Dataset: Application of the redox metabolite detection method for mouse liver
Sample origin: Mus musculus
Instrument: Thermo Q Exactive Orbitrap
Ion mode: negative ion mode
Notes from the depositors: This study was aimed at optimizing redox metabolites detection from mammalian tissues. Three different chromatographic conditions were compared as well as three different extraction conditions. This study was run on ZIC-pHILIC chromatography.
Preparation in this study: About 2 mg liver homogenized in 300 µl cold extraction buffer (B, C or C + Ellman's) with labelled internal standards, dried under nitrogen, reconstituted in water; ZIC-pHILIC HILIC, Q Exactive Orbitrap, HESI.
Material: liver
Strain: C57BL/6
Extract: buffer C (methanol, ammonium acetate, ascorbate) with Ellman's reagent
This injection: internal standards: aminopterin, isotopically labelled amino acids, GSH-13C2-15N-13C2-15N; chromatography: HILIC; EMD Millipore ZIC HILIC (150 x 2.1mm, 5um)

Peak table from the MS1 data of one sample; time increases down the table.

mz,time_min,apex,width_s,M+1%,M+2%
321.985,16.22,3.9e4,4,-,-
416.947,16.23,1.1e5,5,16,-
105.936,16.23,3.8e4,50,-,-
239.140,16.23,3.7e4,3,-,-
89.025,16.25,3.7e5,6,-,-
164.955,16.25,3.5e4,63,-,-
306.986,16.38,4.5e5,5,16,8
257.982,16.38,1.9e5,5,-,-
364.991,16.38,8.8e4,5,-,-
259.985,16.38,6.7e4,3,-,-
155.000,16.38,3.4e4,6,-,-
93.019,16.48,3.1e4,35,-,-
406.903,16.50,6.6e4,130,-,-
90.971,16.53,2.5e5,15,-,-
96.977,16.55,5.7e4,9,-,-
89.024,16.58,4.0e5,12,3,-
121.030,16.58,3.1e5,30,-,-
135.971,16.60,3.5e5,30,-,-
162.961,16.63,1.2e5,26,-,-
228.205,16.68,3.0e4,5,-,-
121.030,16.70,2.9e5,9,-,-
89.024,16.75,4.2e5,20,-,-
257.982,16.75,6.0e4,7,-,-
96.977,16.75,5.4e4,6,-,-
176.028,16.75,5.0e4,11,-,-
135.030,16.78,1.9e5,187,-,-
80.965,16.78,1.4e5,175,-,-
303.975,16.80,6.3e4,27,22,-
116.080,16.80,3.1e4,39,-,-
306.986,16.83,1.8e5,26,13,-
259.985,16.83,5.4e4,24,-,-
396.971,16.83,3.9e4,30,-,-
372.958,16.88,3.2e4,12,-,-
116.929,16.90,2.6e5,32,-,-
160.062,16.90,3.4e4,98,-,-
350.976,16.92,8.4e4,27,-,-
397.964,16.92,3.4e4,6,-,-
128.997,16.93,6.2e4,101,-,-
220.147,16.98,3.3e4,11,-,-
135.971,17.00,2.7e5,11,-,-
